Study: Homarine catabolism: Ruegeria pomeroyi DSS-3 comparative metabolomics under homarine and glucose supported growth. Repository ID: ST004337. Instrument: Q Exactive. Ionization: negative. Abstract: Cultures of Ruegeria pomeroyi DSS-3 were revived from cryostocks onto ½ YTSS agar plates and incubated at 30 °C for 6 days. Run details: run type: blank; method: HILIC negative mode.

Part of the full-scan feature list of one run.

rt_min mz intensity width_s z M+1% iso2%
17.77 226.8120 3.9e4 65 - - -
17.79 119.0603 5.1e4 26 - - -
17.79 61.0264 5.0e4 19 - - -
17.79 176.0458 3.6e4 30 - - -
17.80 72.9918 4.9e4 31 - - -
17.87 122.0348 3.0e5 5 - - -
17.87 159.0667 2.1e5 32 - - -
17.87 125.0345 1.5e5 19 - - -
17.87 150.0298 7.0e4 7 - - -
17.87 112.0391 6.7e4 6 - - -
17.87 178.0614 6.6e4 12 - - -
17.87 203.0931 5.0e4 8 - - -
17.87 174.0778 4.8e4 8 - - -
17.87 154.0613 4.4e4 40 - - -
17.87 213.0886 4.1e4 9 - - -
17.87 115.0501 3.4e4 13 - - -
17.88 61.0166 7.7e4 10 - - -
17.90 115.0024 4.1e4 10 - - -
17.91 75.0075 3.2e5 161 - - -
17.93 80.0105 6.0e4 169 - - -
17.93 129.0546 4.3e4 106 - - -
17.93 134.9596 3.9e4 61 - - -
17.93 165.0185 3.6e4 41 - - -
17.93 262.9072 3.5e4 9 - - -
17.93 82.9596 3.4e4 4 - - -
17.95 298.9136 5.2e4 35 - - -
17.95 123.9009 3.9e4 40 - - -
17.96 191.0932 5.3e4 57 - - -
17.96 84.0271 4.2e4 10 - - -
17.96 162.0776 3.4e4 11 - - -
17.99 107.0370 4.0e4 18 - - -
18.01 94.0033 3.9e4 8 - - -
18.01 98.9655 3.6e4 15 - - -
18.01 85.0394 3.3e4 9 - - -
18.06 174.0665 4.6e4 34 - - -
18.06 141.0658 3.5e4 4 - - -
18.07 187.0619 9.1e4 5 - - -
18.07 200.0936 3.8e4 44 - - -
18.09 93.0081 1.2e5 6 - - -
18.09 205.0726 4.9e4 14 - - -
18.09 147.0301 4.4e4 10 - - -
18.11 329.0305 3.9e4 11 - - -
18.12 102.9874 3.3e4 9 - - -
18.20 101.0344 4.7e4 43 - - -
18.22 136.0505 3.3e5 10 - - -
18.22 235.1210 5.3e4 36 - - -
18.22 200.0935 5.2e4 6 - - -
18.22 110.0235 4.6e4 34 - - -
18.22 151.0503 4.4e4 7 - - -
18.22 126.0297 3.9e4 21 - - -
18.22 211.0732 3.8e4 14 - - -
18.23 140.9645 1.5e5 231 - - -
18.25 61.0268 4.8e4 15 - - -
18.25 226.8075 4.0e4 61 - - -
18.26 164.0820 5.6e4 9 - - -
18.26 225.0888 4.3e4 17 - - -
18.28 162.0776 4.4e4 18 - - -
18.28 191.0568 4.0e4 9 - - -
18.31 98.9478 9.7e4 65 - - -
18.31 61.0090 3.8e4 11 - - -
18.31 320.8955 3.8e4 18 - - -
18.33 336.8985 3.7e4 14 - - -
18.34 61.0165 7.3e4 14 - - -
18.36 61.0025 6.0e4 7 - - -
18.36 61.0046 3.4e4 14 - - -
18.38 61.0259 3.5e4 15 - - -
18.41 66.0085 1.4e5 10 - - -
18.41 112.0391 4.6e4 21 - - -
18.41 116.9583 3.4e4 16 - - -
18.42 128.0091 4.0e4 22 - - -
18.42 162.0299 3.9e4 6 - - -
18.42 77.9683 3.7e4 8 - - -
18.42 174.0777 3.5e4 5 - - -
18.44 82.9597 4.3e4 12 - - -
18.47 103.0388 3.6e4 21 - - -
18.50 155.0582 4.3e4 41 - - -
18.50 107.0371 4.3e4 20 - - -
18.50 156.9955 3.8e4 8 - - -
18.50 61.0080 3.7e4 23 - - -
18.52 188.9387 4.2e4 19 - - -
18.55 61.0164 8.9e4 12 - - -
18.55 61.0139 5.3e4 33 - - -
18.55 157.0111 4.0e4 47 - - -
18.58 214.0811 8.6e4 9 - - -
18.58 220.9357 3.4e4 37 - - -
18.60 176.0820 4.1e4 16 - - -
18.60 188.0571 3.5e4 17 - - -
18.63 115.0501 3.7e4 14 - - -
18.68 102.9874 3.8e4 25 - - -
18.69 76.9687 2.9e5 162 - - -
18.69 230.1044 4.0e4 10 - - -
18.69 165.0185 3.9e4 9 - - -
18.71 172.0620 1.1e5 20 - - -
18.73 123.9009 3.6e4 20 - - -
18.73 336.8985 3.5e4 26 - - -
18.74 61.0029 7.1e4 12 - - -
18.74 276.9316 4.3e4 21 - - -
18.74 95.0601 3.7e4 23 - - -
18.74 98.9655 3.6e4 9 - - -
18.76 122.0348 3.2e5 16 - - -
18.76 124.0505 2.5e5 24 - - -
18.76 108.0191 1.8e5 11 - - -
18.76 121.0396 1.5e5 21 - - -
18.76 84.0190 8.8e4 18 - - -
18.76 110.0428 8.6e4 19 - - -
18.76 146.0349 8.4e4 15 - - -
18.76 126.0297 5.1e4 22 - - -
18.76 146.0543 4.8e4 14 - - -
18.76 200.0936 4.8e4 26 - - -
18.76 135.0188 4.7e4 18 - - -
18.76 92.0322 3.7e4 36 - - -
18.76 176.0458 3.6e4 31 - - -
18.76 116.9583 3.4e4 5 - - -
18.77 66.0085 3.0e5 9 - - -
18.77 82.0398 2.6e5 21 - - -
18.77 138.0662 2.0e5 11 - - -
18.77 99.0187 1.6e5 22 - - -
18.77 134.0713 9.6e4 13 - - -
18.77 127.0502 7.0e4 27 - - -
18.77 84.0271 5.9e4 26 - - -
18.77 154.0612 5.3e4 15 - - -
18.77 85.0394 4.9e4 13 - - -
18.77 94.0398 4.7e4 11 - - -
18.77 115.0137 4.3e4 18 - - -
18.77 183.0668 4.3e4 51 - - -
18.77 135.0664 4.0e4 25 - - -
18.77 151.0615 3.8e4 9 - - -
18.77 132.0191 3.6e4 15 - - -
18.77 153.0295 3.6e4 11 - - -
18.77 162.0300 3.6e4 5 - - -
18.77 112.0504 3.5e4 7 - - -
18.77 165.0405 3.5e4 16 - - -
18.77 238.9484 3.3e4 7 - - -
18.80 185.0824 5.1e4 32 - - -
18.80 61.0264 4.2e4 30 - - -
18.82 130.0399 2.4e5 30 - - -
18.82 65.9973 2.3e5 18 - - -
18.82 133.0508 2.2e5 28 - - -
18.82 107.0432 2.1e5 29 - - -
18.82 113.0344 1.3e5 10 - - -
18.82 137.0345 1.1e5 21 - - -
18.82 152.0455 1.1e5 19 - - -
18.82 161.0459 1.0e5 18 - - -
18.82 144.0556 1.0e5 38 - - -
18.82 150.0298 9.6e4 12 - - -
18.82 98.0347 9.2e4 15 - - -
18.82 116.0242 8.9e4 12 - - -
18.82 76.9867 8.6e4 13 - - -
18.82 94.0285 8.2e4 14 - - -
18.82 160.0619 8.2e4 10 - - -
18.82 190.0727 7.8e4 27 - - -
18.82 139.0502 7.6e4 16 - - -
18.82 76.0027 7.6e4 6 - - -
18.82 108.0554 7.5e4 33 - - -
18.82 158.0463 6.8e4 9 - - -
18.82 137.0458 5.8e4 21 - - -
18.82 151.0502 5.7e4 10 - - -
18.82 176.0820 5.5e4 10 - - -
18.82 72.9918 5.0e4 35 - - -
18.82 188.0571 4.5e4 17 - - -
18.82 123.0300 4.1e4 10 - - -
18.82 177.0410 3.9e4 37 - - -
18.82 232.0837 3.4e4 15 - - -
18.84 94.0034 9.1e4 11 - - -
18.84 119.0602 5.0e4 36 - - -
18.85 128.0091 3.4e4 10 - - -
18.85 227.2012 3.4e4 60 - - -
18.87 61.0152 6.1e4 38 - - -
18.87 179.0566 6.1e4 36 - - -
18.90 203.0932 6.2e4 13 - - -
18.90 158.0351 4.5e4 11 - - -
18.90 61.0167 4.4e4 12 - - -
18.92 298.9135 6.1e4 33 - - -
18.92 103.0387 3.6e4 40 - - -
18.92 204.0886 3.5e4 9 - - -
18.93 61.0039 4.7e4 9 - - -
18.96 133.0396 7.7e4 43 - - -
18.96 89.0132 5.7e4 66 - - -
18.96 210.0780 4.8e4 73 - - -
18.98 191.0567 6.5e4 45 - - -
18.98 225.0889 5.3e4 32 - - -
19.00 157.0112 4.3e4 39 - - -
19.01 144.9744 4.3e4 24 - - -
19.01 143.0703 3.5e4 13 - - -
19.04 235.1210 3.6e4 12 - - -
19.08 141.0295 3.5e4 10 - - -
19.09 61.0080 4.6e4 15 - - -
19.11 147.0301 4.1e4 10 - - -
19.11 219.0883 3.4e4 5 - - -
19.14 90.0085 1.5e5 7 - - -
19.14 188.0570 5.1e4 5 - - -
19.14 107.0369 4.0e4 12 - - -
19.14 78.9577 4.0e4 43 - - -
19.14 115.0289 3.7e4 6 - - -
19.14 135.0188 3.5e4 13 - - -
19.15 258.9210 7.5e4 63 - - -
19.17 214.0812 9.7e4 13 - - -
19.19 72.9918 4.6e4 11 - - -
19.20 204.0885 5.0e4 14 - - -
19.22 235.1211 3.7e4 38 - - -
19.23 84.9894 5.8e4 117 - - -
19.25 158.0462 4.6e4 56 - - -
19.25 84.0271 4.3e4 10 - - -
19.25 336.8986 3.4e4 15 - - -
19.27 220.9357 4.9e4 46 - - -
19.28 61.0167 1.2e5 5 - - -
19.30 61.0088 5.8e4 6 - - -
19.30 76.0027 4.6e4 7 - - -
19.30 155.0452 3.9e4 9 - - -
19.31 160.0619 5.2e4 48 - - -
19.31 126.0297 4.8e4 77 - - -
19.31 141.0294 3.8e4 7 - - -
19.34 61.0165 4.8e4 6 - - -
19.34 128.0090 3.5e4 10 - - -
19.39 61.0263 5.3e4 87 - - -
19.42 115.0501 3.6e4 10 - - -
19.44 61.0086 5.9e4 6 - - -
19.44 173.9565 3.4e4 28 - - -
19.46 61.0359 1.0e5 6 - - -
19.46 119.0603 5.7e4 17 - - -
19.46 183.0669 4.9e4 6 - - -
19.46 76.0027 4.2e4 9 - - -
19.46 156.0557 4.0e4 22 - - -
19.46 135.0188 3.9e4 6 - - -
19.46 200.0936 3.8e4 46 - - -
19.46 132.0192 3.7e4 54 - - -
19.46 226.8056 3.5e4 10 - - -
19.47 135.0665 3.9e4 24 - - -
19.50 61.0156 7.2e4 31 - - -
19.50 276.9317 4.8e4 41 - - -
19.52 171.1381 5.7e4 45 - - -
19.52 172.9760 5.0e4 40 - - -
19.52 320.8953 3.5e4 13 - - -
19.54 141.0295 3.5e4 26 - - -
19.58 214.0804 1.1e5 25 - - -
19.58 61.0365 4.6e4 10 - - -
19.62 226.8029 4.3e4 38 - - -
19.62 85.0394 3.8e4 47 - - -
19.62 225.0888 3.6e4 4 - - -
19.65 197.9572 3.7e4 16 - - -
19.65 214.9331 3.3e4 6 - - -
19.66 61.0254 6.3e4 12 - - -
19.66 61.0136 5.3e4 26 - - -
19.66 159.0303 3.3e4 24 - - -
19.68 100.9843 1.7e5 203 - - -
19.68 61.0017 1.2e5 12 - - -
19.68 115.0057 4.7e4 22 - - -
19.68 103.0388 4.1e4 85 - - -
19.69 61.0087 7.1e4 14 - - -
19.71 255.0998 3.4e4 8 - - -
19.73 66.0085 2.4e5 10 - - -
19.73 94.0034 6.8e4 6 - - -
19.73 76.0027 5.4e4 11 - - -
19.73 135.0189 4.8e4 14 - - -
19.73 142.0400 4.6e4 8 - - -
19.73 84.0271 4.0e4 61 - - -
19.76 180.0771 3.7e4 27 - - -
19.77 200.0571 3.8e4 30 - - -
19.79 179.0566 5.0e4 29 - - -
19.79 149.0539 3.9e4 50 - - -
19.79 176.0569 3.5e4 7 - - -
19.79 94.0397 3.5e4 9 - - -
19.81 204.0886 4.5e4 15 - - -
19.81 146.0543 4.5e4 41 - - -
19.84 61.0170 6.0e4 7 - - -
19.89 61.0084 4.9e4 9 - - -
19.89 134.9597 4.2e4 43 - - -
19.92 198.9537 1.0e5 120 - - -
19.92 116.0341 4.7e4 81 - - -
19.92 168.0405 3.7e4 28 - - -
19.93 61.0166 9.9e4 12 - - -
19.95 144.9744 4.4e4 31 - - -
19.96 183.0668 6.1e4 15 - - -
19.96 158.0713 5.3e4 10 - - -
19.96 174.0776 4.9e4 10 - - -
19.96 119.0602 4.6e4 23 - - -
19.96 156.0558 4.3e4 28 - - -
19.96 158.0463 3.9e4 22 - - -
19.96 176.0458 3.9e4 37 - - -
19.96 176.0819 3.7e4 7 - - -
19.96 176.0569 3.6e4 5 - - -
19.96 159.0303 3.3e4 10 - - -
19.98 151.0615 4.3e4 8 - - -
19.98 92.0322 3.6e4 12 - - -
20.00 90.0085 1.2e5 10 - - -
20.00 136.9391 3.5e4 5 - - -
20.03 76.9901 7.7e4 193 - - -
20.03 115.0137 4.2e4 10 - - -
20.03 98.9655 3.3e4 9 - - -
20.04 61.0087 4.1e4 10 - - -
20.06 320.8957 3.5e4 9 - - -
20.06 228.0695 3.4e4 12 - - -
20.08 158.0350 4.3e4 7 - - -
20.08 226.8034 4.1e4 17 - - -
20.09 235.1209 3.5e4 17 - - -
20.16 180.0772 3.6e4 10 - - -
20.17 108.0190 1.3e5 5 - - -
20.17 154.0612 4.4e4 68 - - -
20.17 116.9583 3.6e4 29 - - -
20.19 191.0931 5.1e4 16 - - -
20.19 177.0410 3.4e4 5 - - -
20.20 200.0935 4.2e4 29 - - -
20.20 61.0046 4.2e4 10 - - -
20.22 61.0088 6.3e4 34 - - -
20.22 61.0266 4.2e4 42 - - -
20.23 78.9577 3.9e4 31 - - -
20.25 188.9387 3.4e4 23 - - -
20.27 118.9409 3.7e4 50 - - -
20.30 141.0658 4.3e4 5 - - -
20.33 203.0933 7.6e4 7 - - -
20.33 107.0369 4.5e4 16 - - -
20.33 230.1044 4.1e4 12 - - -
20.33 159.0302 4.0e4 7 - - -
20.33 158.0713 3.7e4 8 - - -
20.34 122.0348 3.5e5 18 - - -
20.34 97.0031 4.9e4 10 - - -
20.34 151.0615 4.2e4 27 - - -
20.34 160.0619 3.9e4 18 - - -
20.34 137.0539 3.9e4 15 - - -
20.34 132.0192 3.9e4 28 - - -
20.34 182.0562 3.4e4 11 - - -
20.38 199.1697 5.3e4 20 - - -
20.39 144.9744 4.1e4 37 - - -
20.41 120.9711 4.1e4 14 - - -
20.42 96.9836 4.3e4 86 - - -
20.44 213.0884 3.4e4 9 - - -
20.47 61.0165 9.7e4 6 - - -
20.49 76.9901 8.2e4 84 - - -
20.50 61.0364 7.6e4 6 - - -
20.50 210.0780 5.1e4 67 - - -
20.52 183.0669 3.7e4 6 - - -
20.54 61.0024 1.1e5 9 - - -
20.54 138.0923 7.8e4 20 - - -
20.54 99.0551 3.6e4 9 - - -
20.55 115.0752 1.9e5 92 - - -
20.55 235.1211 3.8e4 7 - - -
20.58 142.0399 3.6e4 14 - - -
20.58 153.0296 3.5e4 18 - - -
20.60 176.0569 3.8e4 8 - - -
20.61 96.9762 1.5e5 158 - - -
20.68 61.0359 1.1e5 14 - - -
20.68 107.0370 4.3e4 8 - - -
20.68 147.0553 3.5e4 9 - - -
20.71 61.0026 9.2e4 9 - - -
20.72 205.0940 5.8e4 9 - - -
20.74 61.0263 5.7e4 20 - - -
20.74 61.0271 3.4e4 9 - - -
20.76 123.9009 3.5e4 21 - - -
20.76 156.0557 3.3e4 23 - - -
20.77 122.0348 3.3e5 23 - - -
20.77 210.0780 4.7e4 9 - - -
20.77 176.0819 3.5e4 23 - - -
20.79 61.0166 7.9e4 8 - - -
20.79 149.0539 4.3e4 11 - - -
20.79 115.0289 3.6e4 18 - - -
20.83 61.0166 1.2e5 6 - - -
20.83 159.0303 4.9e4 18 - - -
20.83 78.9577 4.4e4 25 - - -
20.83 126.0185 4.1e4 12 - - -
20.83 147.0552 3.9e4 8 - - -
20.85 238.9484 4.6e4 40 - - -
20.85 147.0189 3.4e4 12 - - -
20.88 220.9357 4.0e4 10 - - -
20.88 118.9408 3.9e4 65 - - -
20.91 155.0452 3.7e4 20 - - -
20.98 225.0890 5.1e4 18 - - -
20.98 176.0820 4.6e4 9 - - -
20.98 226.8038 4.2e4 62 - - -
20.98 158.0713 3.8e4 14 - - -
20.98 211.0730 3.4e4 8 - - -
20.98 320.8958 3.4e4 7 - - -
21.01 99.0187 1.7e5 114 - - -
21.01 196.0621 5.1e4 9 - - -
21.01 180.0770 5.0e4 28 - - -
21.01 142.0400 4.8e4 20 - - -
21.01 176.0569 4.5e4 32 - - -
21.01 153.0295 4.0e4 19 - - -
21.01 230.1044 3.7e4 18 - - -
21.01 169.0509 3.3e4 14 - - -
21.02 61.0167 6.4e4 12 - - -
21.02 200.0935 5.0e4 23 - - -
21.04 158.0463 5.1e4 24 - - -
21.04 158.0350 4.6e4 31 - - -
21.04 243.0996 4.0e4 9 - - -
21.04 207.0881 3.9e4 29 - - -
21.04 137.0539 3.9e4 9 - - -
21.04 199.0618 3.6e4 17 - - -
21.06 214.0810 7.1e4 9 - - -
21.06 156.0557 6.1e4 11 - - -
21.06 107.0368 4.6e4 4 - - -
21.06 95.0602 4.2e4 11 - - -
21.06 219.0882 4.1e4 13 - - -
21.06 255.0997 3.9e4 9 - - -
21.06 168.0405 3.5e4 43 - - -
21.07 61.0089 5.9e4 23 - - -
21.07 183.0669 4.8e4 26 - - -
21.07 203.0568 4.6e4 8 - - -
21.07 232.0837 4.2e4 21 - - -
21.10 94.0398 3.7e4 8 - - -
21.10 172.9694 3.4e4 13 - - -
